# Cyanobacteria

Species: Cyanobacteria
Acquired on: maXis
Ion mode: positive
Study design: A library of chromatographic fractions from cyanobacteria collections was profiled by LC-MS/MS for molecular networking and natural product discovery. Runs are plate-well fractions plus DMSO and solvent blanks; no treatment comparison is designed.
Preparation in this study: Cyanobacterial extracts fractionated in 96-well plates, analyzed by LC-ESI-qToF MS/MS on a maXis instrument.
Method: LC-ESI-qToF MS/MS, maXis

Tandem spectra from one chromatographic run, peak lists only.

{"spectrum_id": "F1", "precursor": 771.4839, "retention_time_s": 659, "ms2": [[771.485, 100], [226.950, 78], [430.915, 23], [362.927, 22], [498.907, 22], [566.893, 19], [634.877, 17], [158.960, 17], [702.866, 12], [228.955, 11], [769.450, 11], [495.849, 9], [469.928, 9], [265.962, 9], [767.487, 9], [661.425, 8], [769.668, 8], [368.883, 7]]}

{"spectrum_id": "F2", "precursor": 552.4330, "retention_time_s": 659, "ms2": [[552.437, 100], [550.624, 90], [481.268, 86], [226.951, 38], [159.117, 35], [239.090, 34], [131.093, 33], [175.153, 31], [492.566, 31], [283.056, 31], [237.167, 30], [541.829, 30], [236.157, 30], [549.373, 29], [396.004, 28], [197.983, 28], [215.133, 28], [442.441, 28]]}

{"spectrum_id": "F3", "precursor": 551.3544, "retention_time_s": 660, "ms2": [[551.358, 100], [481.261, 30], [482.262, 21], [503.249, 13], [549.359, 12], [548.606, 12], [549.580, 11], [281.932, 9], [402.318, 9], [309.257, 9], [156.074, 8], [282.233, 8], [299.309, 8], [461.186, 8], [133.099, 8], [299.209, 8], [195.115, 8], [161.136, 8]]}

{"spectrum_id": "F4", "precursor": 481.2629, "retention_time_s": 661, "ms2": [[481.260, 100], [441.300, 33], [442.299, 11], [158.966, 10], [254.285, 10], [273.146, 7], [240.906, 6], [373.222, 6], [216.153, 6], [479.232, 6], [479.397, 6], [170.085, 6], [282.283, 6], [443.328, 6], [479.293, 6], [444.301, 5], [171.002, 5], [195.137, 5]]}

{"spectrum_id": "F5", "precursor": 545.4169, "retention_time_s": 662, "ms2": [[545.419, 100], [226.953, 16], [293.213, 12], [267.208, 10], [319.189, 10], [464.014, 10], [543.794, 10], [305.142, 9], [344.258, 9], [302.225, 9], [471.323, 9], [508.303, 9], [251.201, 8], [507.370, 8], [543.282, 8], [382.243, 8], [239.047, 8], [408.947, 8]]}

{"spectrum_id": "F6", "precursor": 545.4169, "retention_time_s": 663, "ms2": [[545.415, 100], [481.262, 8], [543.400, 7], [263.244, 5], [542.572, 5], [270.981, 5], [251.211, 5], [542.333, 4], [140.946, 4], [475.354, 4], [512.810, 4], [343.879, 4], [471.224, 4], [542.471, 4], [423.360, 4], [441.257, 4], [470.321, 4], [192.063, 4]]}

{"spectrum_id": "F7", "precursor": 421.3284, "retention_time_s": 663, "ms2": [[421.326, 100], [281.170, 25], [149.022, 10], [418.349, 8], [419.271, 8], [419.178, 7], [141.015, 7], [353.803, 5], [243.114, 5], [381.283, 5], [419.108, 4], [282.175, 4], [293.160, 4], [402.270, 4], [419.382, 4], [125.063, 4], [149.090, 4], [383.139, 4]]}

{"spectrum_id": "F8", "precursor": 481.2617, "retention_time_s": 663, "ms2": [[481.262, 100], [441.295, 12], [443.295, 9], [227.259, 7], [442.296, 7], [301.157, 7], [356.046, 7], [97.100, 7], [438.865, 7], [254.282, 6], [479.335, 6], [226.954, 6], [479.251, 6], [156.071, 6], [175.021, 6], [255.294, 6], [187.059, 6], [280.097, 6]]}

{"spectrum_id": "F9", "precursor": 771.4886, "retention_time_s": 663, "ms2": [[771.487, 100], [226.952, 45], [430.910, 39], [498.902, 34], [158.962, 33], [362.924, 22], [566.895, 16], [197.972, 14], [634.885, 13], [431.931, 12], [769.446, 12], [769.533, 12], [363.930, 10], [401.939, 10], [245.104, 10], [494.564, 10], [333.909, 9], [333.949, 9]]}

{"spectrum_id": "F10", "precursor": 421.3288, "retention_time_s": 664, "ms2": [[421.328, 100], [281.170, 44], [141.018, 14], [149.024, 12], [419.149, 11], [216.922, 8], [419.356, 7], [142.019, 5], [418.384, 5], [255.208, 5], [334.197, 5], [359.804, 5], [159.117, 5], [120.990, 4], [154.091, 4], [184.890, 4], [418.339, 4], [419.765, 4]]}

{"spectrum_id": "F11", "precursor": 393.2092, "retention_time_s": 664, "ms2": [[393.211, 100], [158.960, 11], [120.986, 5], [198.185, 5], [237.186, 5], [355.217, 5], [226.130, 5], [242.169, 4], [391.300, 4], [284.290, 4], [181.015, 4], [186.894, 4], [256.909, 4], [125.132, 4], [325.092, 4], [123.942, 4], [226.950, 4], [391.179, 3]]}

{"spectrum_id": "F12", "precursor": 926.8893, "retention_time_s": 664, "ms2": [[494.563, 100], [495.569, 65], [496.575, 14], [226.951, 13], [249.134, 9], [158.960, 9], [216.926, 8], [265.960, 8], [352.807, 8], [447.862, 8], [857.498, 8], [859.537, 8], [367.028, 8], [122.101, 8], [556.991, 7], [450.499, 7], [378.898, 7], [456.840, 7]]}

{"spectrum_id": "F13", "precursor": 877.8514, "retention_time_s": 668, "ms2": [[494.564, 100], [226.947, 42], [495.568, 31], [496.572, 25], [158.964, 20], [265.963, 20], [441.285, 20], [438.501, 19], [401.930, 18], [362.921, 17], [741.866, 15], [442.298, 14], [255.176, 12], [455.308, 12], [566.881, 11], [301.167, 10], [430.913, 10], [744.879, 10]]}

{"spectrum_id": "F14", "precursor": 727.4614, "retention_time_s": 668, "ms2": [[727.461, 100], [252.878, 12], [226.952, 10], [320.868, 10], [685.427, 9], [158.966, 8], [657.382, 8], [592.820, 7], [331.137, 7], [288.149, 7], [705.506, 7], [159.117, 7], [456.845, 7], [430.913, 6], [149.102, 6], [724.772, 6], [114.093, 6], [639.875, 6]]}

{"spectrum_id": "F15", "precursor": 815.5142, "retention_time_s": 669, "ms2": [[815.513, 100], [813.531, 21], [226.951, 18], [430.912, 16], [745.434, 13], [265.961, 12], [404.929, 11], [289.031, 11], [362.926, 10], [559.341, 10], [295.184, 10], [392.881, 10], [495.583, 10], [409.230, 9], [546.330, 9], [573.165, 9], [175.074, 9], [374.192, 9]]}

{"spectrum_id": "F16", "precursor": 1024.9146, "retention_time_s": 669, "ms2": [[494.566, 100], [495.569, 23], [226.948, 11], [496.573, 10], [1024.922, 8], [495.396, 6], [585.342, 5], [1002.042, 5], [630.255, 5], [480.751, 5], [699.815, 5], [230.992, 5], [326.071, 5], [270.311, 5], [401.943, 5], [969.902, 4], [158.961, 4], [312.899, 4]]}

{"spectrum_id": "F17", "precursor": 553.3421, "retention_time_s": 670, "ms2": [[551.358, 100], [497.278, 73], [498.281, 30], [550.629, 30], [550.571, 15], [551.629, 15], [459.351, 12], [254.282, 12], [508.539, 12], [464.514, 10], [331.185, 10], [553.340, 10], [267.213, 10], [309.269, 10], [309.120, 10], [536.359, 10], [499.280, 9], [465.274, 9]]}

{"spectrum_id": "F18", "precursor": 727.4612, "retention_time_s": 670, "ms2": [[727.462, 100], [657.360, 11], [216.920, 11], [524.826, 9], [592.823, 8], [155.069, 8], [601.337, 7], [187.076, 7], [271.144, 7], [301.172, 7], [211.035, 6], [707.831, 6], [390.857, 6], [661.770, 6], [311.254, 6], [389.866, 6], [490.357, 6], [226.951, 6]]}

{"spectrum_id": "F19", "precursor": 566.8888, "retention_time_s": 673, "ms2": [[226.951, 100], [430.912, 78], [362.923, 54], [158.963, 38], [564.609, 23], [565.366, 20], [265.964, 19], [498.891, 18], [475.372, 15], [323.331, 15], [119.087, 14], [363.929, 13], [352.270, 13], [376.224, 13], [265.180, 13], [296.297, 13], [332.239, 13], [122.103, 12]]}

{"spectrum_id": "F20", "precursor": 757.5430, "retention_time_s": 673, "ms2": [[757.542, 100], [226.948, 35], [755.470, 29], [226.981, 11], [352.898, 10], [265.954, 10], [408.111, 10], [469.959, 9], [320.856, 9], [301.209, 9], [755.453, 8], [311.253, 8], [753.515, 8], [474.947, 7], [311.292, 7], [408.706, 7], [200.948, 7], [189.085, 7]]}

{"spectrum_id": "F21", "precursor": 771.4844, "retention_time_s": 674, "ms2": [[771.486, 100], [226.952, 66], [566.890, 23], [430.909, 22], [469.915, 13], [362.924, 12], [494.560, 11], [498.904, 9], [158.963, 8], [129.987, 8], [769.427, 8], [702.853, 7], [209.047, 7], [634.872, 7], [702.379, 7], [500.912, 7], [159.969, 7], [364.983, 7]]}

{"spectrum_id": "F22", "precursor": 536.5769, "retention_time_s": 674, "ms2": [[536.578, 100], [265.959, 28], [469.327, 24], [129.987, 17], [284.301, 15], [284.349, 12], [318.791, 10], [110.106, 10], [534.569, 10], [197.991, 9], [503.411, 9], [285.311, 8], [481.259, 8], [534.847, 8], [227.259, 8], [456.313, 8], [215.123, 8], [149.024, 8]]}

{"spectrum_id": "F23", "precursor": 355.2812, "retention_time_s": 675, "ms2": [[355.281, 100], [251.151, 12], [95.089, 11], [158.144, 11], [353.178, 10], [353.261, 10], [288.923, 10], [227.056, 9], [287.119, 8], [315.145, 8], [316.188, 8], [338.160, 8], [352.289, 8]]}

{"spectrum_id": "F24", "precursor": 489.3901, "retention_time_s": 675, "ms2": [[489.390, 100], [487.248, 72], [487.363, 67], [212.169, 55], [186.162, 49], [486.504, 49], [121.095, 43], [487.789, 43], [449.327, 42], [313.173, 41], [141.162, 40], [226.955, 38], [487.279, 38], [251.015, 36], [413.249, 36], [487.059, 36], [350.938, 35], [217.105, 34]]}

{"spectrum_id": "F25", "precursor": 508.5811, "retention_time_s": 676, "ms2": [[508.580, 100], [469.332, 21], [442.299, 14], [270.314, 9], [226.953, 7], [466.499, 7], [505.400, 6], [470.332, 6], [139.109, 6], [269.311, 5], [441.295, 5], [254.147, 5], [506.527, 5], [459.255, 5], [243.949, 5], [151.114, 5], [464.349, 5], [177.089, 5]]}

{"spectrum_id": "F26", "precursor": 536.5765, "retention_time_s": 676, "ms2": [[536.579, 100], [129.987, 21], [265.958, 17], [201.030, 16], [284.295, 13], [458.945, 13], [469.331, 12], [533.382, 12], [534.560, 12], [469.919, 11], [129.910, 11], [534.345, 10], [305.255, 10], [362.926, 10], [455.312, 9], [336.803, 9], [460.783, 9], [402.976, 9]]}

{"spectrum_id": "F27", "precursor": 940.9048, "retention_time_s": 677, "ms2": [[494.565, 100], [226.949, 46], [495.567, 37], [522.591, 23], [498.899, 22], [523.594, 22], [430.915, 13], [496.571, 13], [673.887, 11], [469.336, 11], [809.867, 10], [362.926, 9], [313.176, 9], [245.106, 9], [702.863, 9], [129.985, 9], [303.114, 8], [511.403, 8]]}

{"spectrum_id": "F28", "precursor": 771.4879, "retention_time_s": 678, "ms2": [[771.485, 100], [226.951, 60], [498.899, 29], [362.926, 24], [158.963, 22], [430.914, 19], [333.956, 16], [294.941, 11], [634.880, 10], [321.180, 9], [769.476, 8], [702.866, 8], [174.079, 8], [200.139, 8], [339.955, 8], [44.967, 7], [89.058, 7], [141.060, 7]]}

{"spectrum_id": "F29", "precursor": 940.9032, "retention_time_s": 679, "ms2": [[494.562, 100], [226.950, 55], [522.590, 27], [495.564, 26], [430.911, 22], [362.925, 21], [496.566, 16], [265.960, 13], [523.594, 13], [469.942, 11], [158.963, 11], [232.989, 10], [294.938, 10], [807.795, 10], [809.855, 10], [359.878, 10], [402.368, 10], [424.975, 9]]}

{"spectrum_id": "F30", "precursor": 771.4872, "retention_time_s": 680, "ms2": [[771.484, 100], [226.951, 65], [430.911, 31], [566.883, 19], [158.962, 19], [362.927, 19], [634.872, 18], [265.966, 13], [469.930, 11], [498.905, 11], [291.217, 9], [472.905, 8], [427.251, 8], [500.897, 7], [227.977, 7], [635.848, 7], [178.998, 7], [401.929, 7]]}

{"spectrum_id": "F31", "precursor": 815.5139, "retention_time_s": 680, "ms2": [[815.511, 100], [270.981, 11], [226.949, 11], [474.755, 9], [275.050, 8], [243.933, 8], [378.896, 8], [524.854, 8], [158.965, 7], [309.966, 7], [200.954, 7], [597.042, 7], [770.848, 7], [812.727, 7], [268.997, 7], [540.883, 7], [371.164, 6], [484.265, 6]]}

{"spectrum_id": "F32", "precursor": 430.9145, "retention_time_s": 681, "ms2": [[226.950, 100], [429.372, 83], [158.965, 19], [165.090, 19], [294.938, 9], [205.119, 9], [415.252, 9], [429.313, 8], [163.109, 7], [429.230, 6], [362.925, 6], [177.091, 6], [227.950, 5], [173.130, 5], [149.092, 5], [166.093, 5], [175.113, 5], [289.203, 4]]}

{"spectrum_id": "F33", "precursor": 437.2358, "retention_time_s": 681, "ms2": [[437.235, 100], [371.164, 12], [435.354, 10], [435.288, 10], [435.213, 8], [212.267, 7], [434.296, 6], [434.762, 6], [202.061, 6], [371.847, 6], [184.890, 5], [331.201, 5], [165.012, 5], [217.105, 5], [321.858, 5], [315.165, 5], [388.860, 5], [185.885, 5]]}

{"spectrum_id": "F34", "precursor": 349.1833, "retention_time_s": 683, "ms2": [[349.182, 100], [347.254, 7], [347.393, 7], [151.106, 6], [311.116, 5], [321.298, 5], [197.966, 4], [346.244, 4], [347.132, 4], [347.171, 3]]}

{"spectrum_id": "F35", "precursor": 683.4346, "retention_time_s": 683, "ms2": [[683.433, 100], [339.191, 14], [680.363, 10], [341.016, 10], [158.965, 9], [199.144, 8], [681.341, 8], [337.212, 8], [637.478, 8], [681.424, 8], [270.311, 8], [481.946, 8], [191.110, 7], [221.078, 7], [369.227, 7], [324.897, 7], [328.988, 7], [619.518, 7]]}

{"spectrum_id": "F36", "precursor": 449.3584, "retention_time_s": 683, "ms2": [[449.352, 100], [447.786, 33], [381.220, 27], [385.147, 26], [446.390, 25], [289.179, 24], [447.158, 24], [243.051, 22], [242.292, 21], [149.022, 20], [150.032, 20], [447.280, 20], [228.277, 19], [149.876, 18], [152.064, 17], [175.957, 17], [381.284, 17], [226.954, 17]]}

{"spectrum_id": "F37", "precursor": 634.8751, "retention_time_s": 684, "ms2": [[226.950, 100], [362.925, 93], [430.915, 72], [158.963, 65], [265.962, 39], [569.311, 30], [134.021, 25], [231.140, 22], [156.997, 22], [129.986, 21], [333.971, 21], [497.289, 20], [498.905, 20], [632.334, 20], [336.938, 19], [162.134, 18], [173.080, 18], [319.228, 18]]}

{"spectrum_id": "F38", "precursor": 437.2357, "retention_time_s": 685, "ms2": [[437.235, 100], [320.865, 5], [434.288, 5], [313.994, 4], [435.207, 4], [434.256, 4], [196.080, 4], [149.102, 4], [155.061, 4], [150.024, 4], [165.020, 4], [163.004, 3], [371.152, 3], [371.218, 3], [373.914, 3], [435.334, 3], [185.882, 3], [254.874, 3]]}

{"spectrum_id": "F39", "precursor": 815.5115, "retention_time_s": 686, "ms2": [[815.508, 100], [226.948, 24], [229.111, 13], [270.984, 13], [234.124, 11], [465.241, 11], [200.962, 10], [158.960, 10], [295.223, 10], [729.187, 10], [265.960, 10], [206.056, 10], [277.886, 10], [687.916, 10], [749.480, 10], [310.986, 9], [342.282, 9], [453.210, 9]]}

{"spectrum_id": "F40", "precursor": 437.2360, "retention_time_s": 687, "ms2": [[437.233, 100], [435.345, 6], [434.283, 5], [320.864, 5], [435.291, 5], [301.168, 5], [252.873, 5], [266.177, 4], [184.887, 4], [242.236, 4], [221.127, 3], [393.219, 3], [283.012, 3], [395.179, 3], [434.371, 3], [155.026, 3], [269.127, 3], [388.839, 3]]}

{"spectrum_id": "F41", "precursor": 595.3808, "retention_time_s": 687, "ms2": [[595.380, 100], [525.288, 27], [593.364, 18], [184.893, 16], [158.966, 15], [593.416, 13], [226.948, 11], [592.437, 11], [430.914, 11], [90.979, 9], [319.233, 9], [109.068, 9], [313.180, 9], [245.206, 9], [525.342, 8], [475.288, 8], [427.292, 8], [449.315, 8]]}

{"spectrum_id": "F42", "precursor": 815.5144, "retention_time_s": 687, "ms2": [[815.510, 100], [226.950, 24], [431.350, 17], [813.531, 14], [430.913, 13], [813.454, 13], [266.967, 13], [382.398, 12], [694.845, 11], [244.138, 11], [571.421, 10], [158.971, 10], [229.141, 10], [646.460, 10], [146.108, 10], [216.926, 9], [261.181, 9], [711.548, 9]]}

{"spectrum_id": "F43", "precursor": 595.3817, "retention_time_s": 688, "ms2": [[595.381, 100], [226.951, 19], [527.402, 12], [525.287, 12], [313.175, 9], [362.926, 8], [593.421, 7], [529.418, 7], [550.568, 6], [296.338, 6], [528.396, 6], [430.905, 6], [526.297, 5], [458.939, 5], [300.215, 5], [388.800, 5], [377.100, 5], [256.975, 4]]}

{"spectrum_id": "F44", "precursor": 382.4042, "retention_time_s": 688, "ms2": [[382.403, 100], [95.085, 10], [363.375, 8], [276.273, 8], [350.233, 8], [373.399, 8], [129.985, 7], [270.858, 7], [315.254, 7], [158.150, 7], [328.324, 7], [226.954, 7], [243.941, 6]]}

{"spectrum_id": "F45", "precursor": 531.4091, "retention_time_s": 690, "ms2": [[529.418, 100], [226.949, 48], [529.311, 30], [531.406, 26], [529.819, 20], [158.964, 16], [398.361, 13], [528.402, 12], [529.590, 11], [528.458, 11], [528.548, 11], [345.213, 10], [529.486, 10], [373.249, 9], [263.099, 9], [529.546, 9], [266.174, 8], [345.293, 8]]}

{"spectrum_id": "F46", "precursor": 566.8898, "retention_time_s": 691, "ms2": [[430.910, 100], [362.924, 88], [226.952, 86], [294.940, 58], [565.336, 41], [158.966, 28], [90.976, 24], [547.331, 20], [564.638, 20], [564.600, 19], [150.139, 19], [327.143, 17], [454.503, 17], [520.584, 17], [399.938, 16], [478.549, 16], [200.069, 16], [166.073, 16]]}

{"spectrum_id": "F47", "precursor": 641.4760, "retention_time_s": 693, "ms2": [[639.410, 100], [226.947, 10], [641.476, 9], [236.983, 7], [638.681, 7], [201.106, 7], [215.019, 7], [284.833, 6], [318.102, 6], [349.267, 6], [434.079, 6], [639.702, 6], [395.215, 6], [623.465, 6], [153.092, 6], [199.068, 6], [271.149, 6], [283.258, 6]]}

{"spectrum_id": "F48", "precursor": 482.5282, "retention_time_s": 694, "ms2": [[482.529, 100], [480.514, 95], [441.296, 18], [479.246, 14], [464.517, 13], [228.234, 11], [254.285, 9], [351.207, 8], [411.225, 8], [326.910, 8], [376.962, 8], [438.458, 7], [442.304, 7], [230.246, 7], [426.421, 7], [440.377, 7], [312.327, 7], [219.054, 6]]}

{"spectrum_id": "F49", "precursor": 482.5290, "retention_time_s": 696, "ms2": [[482.528, 100], [480.511, 48], [441.295, 29], [254.282, 18], [442.298, 10], [124.086, 8], [318.167, 7], [448.773, 7], [358.035, 7], [130.123, 6], [464.519, 6], [158.969, 6], [172.176, 6], [284.176, 6], [270.285, 6], [474.310, 6], [265.970, 6], [257.266, 6]]}

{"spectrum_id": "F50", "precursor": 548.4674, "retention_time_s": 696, "ms2": [[481.264, 100], [279.237, 74], [532.443, 70], [235.204, 55], [546.422, 55], [109.099, 48], [226.952, 47], [207.211, 45], [546.508, 44], [460.368, 42], [138.137, 36], [262.228, 36], [97.065, 35], [301.126, 35], [187.149, 33], [480.279, 32], [143.084, 31], [215.142, 31]]}

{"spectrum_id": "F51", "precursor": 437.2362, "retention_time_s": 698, "ms2": [[437.233, 100], [435.340, 18], [184.888, 6], [434.281, 5], [322.876, 4], [252.870, 4], [389.136, 4], [253.287, 3], [185.888, 3], [287.151, 3], [165.017, 3], [301.176, 3], [352.897, 3], [129.989, 3], [434.201, 3], [435.289, 3], [308.327, 3], [141.159, 3]]}

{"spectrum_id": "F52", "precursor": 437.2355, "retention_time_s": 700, "ms2": [[437.235, 100], [435.346, 21], [325.026, 6], [300.964, 6], [434.207, 5], [394.235, 5], [119.087, 5], [217.193, 5], [242.283, 5], [397.022, 5], [434.291, 5], [375.259, 4], [321.873, 4], [371.172, 4], [155.086, 4], [210.188, 4], [397.184, 4], [398.347, 4]]}

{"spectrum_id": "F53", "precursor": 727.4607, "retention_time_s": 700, "ms2": [[727.457, 100], [685.439, 10], [686.443, 9], [252.877, 8], [474.303, 8], [320.867, 7], [384.944, 6], [725.485, 6], [227.166, 6], [209.038, 6], [725.427, 6], [285.143, 6], [420.881, 6], [455.170, 6], [348.255, 5], [598.434, 5], [642.440, 5], [681.460, 5]]}

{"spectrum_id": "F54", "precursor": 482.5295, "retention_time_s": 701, "ms2": [[482.530, 100], [480.513, 20], [441.304, 13], [254.288, 6], [226.951, 6], [464.522, 5], [282.307, 5], [199.100, 4], [209.038, 4], [396.024, 4], [480.260, 4], [227.257, 4], [255.287, 3], [465.528, 3], [419.272, 3], [480.328, 3], [293.232, 3], [334.969, 3]]}

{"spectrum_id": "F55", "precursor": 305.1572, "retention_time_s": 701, "ms2": [[305.157, 100], [303.140, 10], [303.108, 5], [236.996, 4], [207.823, 4], [303.237, 4], [122.094, 3], [289.140, 3], [113.056, 2]]}

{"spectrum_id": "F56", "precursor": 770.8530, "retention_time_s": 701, "ms2": [[226.952, 100], [158.965, 58], [362.928, 51], [498.896, 47], [566.892, 43], [634.879, 41], [294.942, 39], [430.916, 23], [108.085, 22], [605.900, 20], [770.855, 19], [606.908, 19], [265.966, 18], [768.809, 18], [464.325, 18], [636.883, 18], [702.423, 18], [227.955, 17]]}

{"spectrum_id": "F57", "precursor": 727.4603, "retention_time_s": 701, "ms2": [[727.459, 100], [685.433, 16], [226.952, 11], [686.449, 10], [641.367, 10], [170.086, 9], [320.850, 9], [469.930, 9], [725.429, 9], [725.569, 8], [614.374, 7], [725.681, 7], [430.907, 7], [675.934, 7], [725.501, 7], [470.935, 6], [463.257, 6], [195.065, 6]]}

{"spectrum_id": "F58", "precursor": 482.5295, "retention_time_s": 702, "ms2": [[482.529, 100], [480.514, 10], [441.295, 10], [480.547, 8], [464.523, 6], [480.405, 5], [479.405, 4], [442.316, 3], [254.284, 3], [465.525, 3], [212.237, 3], [435.373, 3], [258.282, 2], [285.307, 2], [284.293, 2], [255.285, 2], [315.163, 2], [326.340, 2]]}

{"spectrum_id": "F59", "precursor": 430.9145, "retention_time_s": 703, "ms2": [[226.951, 100], [429.316, 17], [415.250, 12], [294.939, 12], [158.962, 11], [227.948, 8], [345.155, 8], [386.906, 6], [362.926, 6], [226.758, 6], [390.347, 6], [123.079, 6], [158.019, 6], [226.836, 6], [157.992, 5], [311.293, 5], [265.954, 5], [252.878, 5]]}

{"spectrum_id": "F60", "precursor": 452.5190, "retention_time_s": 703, "ms2": [[452.516, 100], [449.366, 5], [437.506, 5], [189.010, 5], [429.351, 5], [244.166, 5], [228.268, 4], [319.143, 4], [337.852, 4], [436.486, 4], [393.200, 4], [296.098, 4], [328.108, 4], [398.184, 4], [303.184, 4], [383.278, 4], [352.434, 4], [450.203, 4]]}

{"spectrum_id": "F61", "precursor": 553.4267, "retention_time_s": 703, "ms2": [[551.356, 100], [550.629, 29], [551.626, 26], [553.428, 17], [551.829, 14], [161.133, 12], [254.280, 10], [352.900, 10], [417.351, 10], [550.590, 9], [158.969, 9], [509.538, 9], [509.413, 9], [169.108, 9], [465.563, 9], [482.267, 9], [355.234, 8], [122.103, 8]]}

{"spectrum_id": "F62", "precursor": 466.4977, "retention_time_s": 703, "ms2": [[466.496, 100], [464.299, 44], [463.769, 39], [463.276, 27], [158.959, 22], [265.960, 21], [256.262, 19], [464.521, 14], [129.991, 12], [394.048, 12], [228.231, 11], [382.328, 11], [464.777, 10], [228.264, 10], [367.385, 10], [233.108, 10], [242.279, 10], [132.995, 9]]}

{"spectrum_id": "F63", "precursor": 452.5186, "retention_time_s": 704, "ms2": [[452.517, 100], [408.331, 8], [449.277, 6], [325.265, 6], [217.107, 6], [226.956, 5], [409.359, 5], [182.968, 5], [228.278, 5], [124.121, 4], [241.195, 4], [298.080, 4], [450.490, 4], [407.342, 4], [155.063, 4], [256.302, 4], [426.323, 4], [158.963, 4]]}

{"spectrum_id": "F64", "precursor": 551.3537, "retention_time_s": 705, "ms2": [[551.349, 100], [161.129, 29], [481.260, 23], [119.082, 14], [417.344, 14], [482.266, 13], [509.416, 10], [465.525, 9], [158.963, 9], [430.915, 9], [151.120, 9], [447.759, 9], [548.859, 8], [155.063, 8], [188.108, 8], [228.229, 8], [109.102, 8], [110.105, 8]]}

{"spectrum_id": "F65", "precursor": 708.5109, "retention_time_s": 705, "ms2": [[495.264, 100], [708.503, 95], [551.324, 93], [663.450, 78], [439.201, 48], [496.264, 40], [552.324, 37], [226.947, 25], [608.388, 23], [664.451, 18], [665.461, 17], [607.394, 16], [158.965, 16], [706.809, 13], [245.114, 13], [553.337, 12], [497.275, 12], [401.929, 12]]}

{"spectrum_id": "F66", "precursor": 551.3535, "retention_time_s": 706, "ms2": [[551.352, 100], [481.265, 29], [509.413, 21], [464.510, 18], [482.254, 18], [158.963, 16], [347.267, 15], [508.537, 14], [272.257, 13], [95.088, 12], [510.415, 12], [492.552, 12], [111.043, 12], [549.253, 12], [122.111, 11], [142.066, 10], [549.308, 10], [157.099, 10]]}

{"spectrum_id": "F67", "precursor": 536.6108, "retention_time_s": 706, "ms2": [[536.606, 100], [265.959, 39], [294.937, 17], [262.008, 14], [478.537, 12], [270.313, 11], [351.869, 11], [302.982, 11], [534.556, 11], [284.327, 10], [271.111, 10], [373.244, 9], [422.217, 9], [533.550, 9], [214.257, 9], [344.106, 9], [158.963, 9], [228.957, 9]]}

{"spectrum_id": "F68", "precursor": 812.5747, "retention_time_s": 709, "ms2": [[150.127, 100], [151.128, 23], [265.961, 11], [135.103, 8], [226.950, 7], [537.917, 6], [149.113, 4], [448.805, 4], [810.566, 4], [685.441, 4], [745.411, 4], [150.167, 3], [482.807, 3], [106.956, 3], [148.110, 3], [200.955, 3], [401.939, 3], [419.229, 3]]}

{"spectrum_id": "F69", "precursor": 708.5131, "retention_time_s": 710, "ms2": [[708.511, 100], [663.454, 83], [495.266, 72], [664.457, 37], [551.328, 36], [496.268, 17], [439.203, 16], [607.389, 14], [552.329, 11], [665.461, 7], [608.394, 6], [440.206, 4], [497.269, 4], [383.140, 3], [553.335, 3], [666.460, 3]]}

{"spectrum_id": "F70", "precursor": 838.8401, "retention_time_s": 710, "ms2": [[173.078, 100], [226.952, 38], [566.891, 15], [174.082, 14], [702.853, 14], [362.924, 13], [430.913, 10], [158.964, 9], [175.127, 8], [178.158, 8], [771.481, 7], [686.434, 6], [634.869, 6], [265.961, 6], [685.424, 6], [770.865, 5], [772.491, 5], [227.954, 5]]}

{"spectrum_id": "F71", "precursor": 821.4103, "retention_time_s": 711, "ms2": [[685.432, 100], [686.435, 57], [817.514, 13], [687.446, 10], [157.082, 10], [226.951, 10], [818.531, 9], [265.957, 8], [487.322, 8], [488.839, 8], [162.127, 7], [494.563, 7], [685.590, 7], [394.863, 7], [216.923, 7], [281.000, 7], [489.279, 7], [492.308, 7]]}

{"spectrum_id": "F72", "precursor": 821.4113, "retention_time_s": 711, "ms2": [[685.434, 100], [686.441, 79], [164.142, 17], [687.434, 17], [819.443, 14], [158.162, 12], [163.131, 10], [700.745, 10], [213.010, 9], [575.469, 9], [689.824, 9], [457.517, 9], [482.537, 9], [503.956, 9], [811.857, 9], [599.170, 8], [753.432, 8], [161.109, 8]]}

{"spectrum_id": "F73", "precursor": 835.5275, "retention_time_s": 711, "ms2": [[173.077, 100], [226.952, 56], [685.433, 17], [174.083, 17], [566.890, 14], [158.965, 12], [702.862, 10], [771.495, 7], [362.924, 7], [430.913, 7], [176.144, 6], [135.080, 6], [177.123, 5], [634.883, 5], [770.856, 5], [703.414, 5], [171.062, 5], [293.157, 5]]}

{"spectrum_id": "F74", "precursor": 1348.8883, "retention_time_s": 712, "ms2": [[685.435, 100], [686.437, 53], [1348.885, 18], [687.444, 18], [430.909, 8], [688.444, 8], [672.470, 7], [469.925, 7], [491.912, 7], [727.464, 7], [943.041, 7], [1064.988, 7], [673.885, 6], [740.849, 6], [789.813, 6], [998.768, 6], [1042.856, 6], [226.947, 6]]}
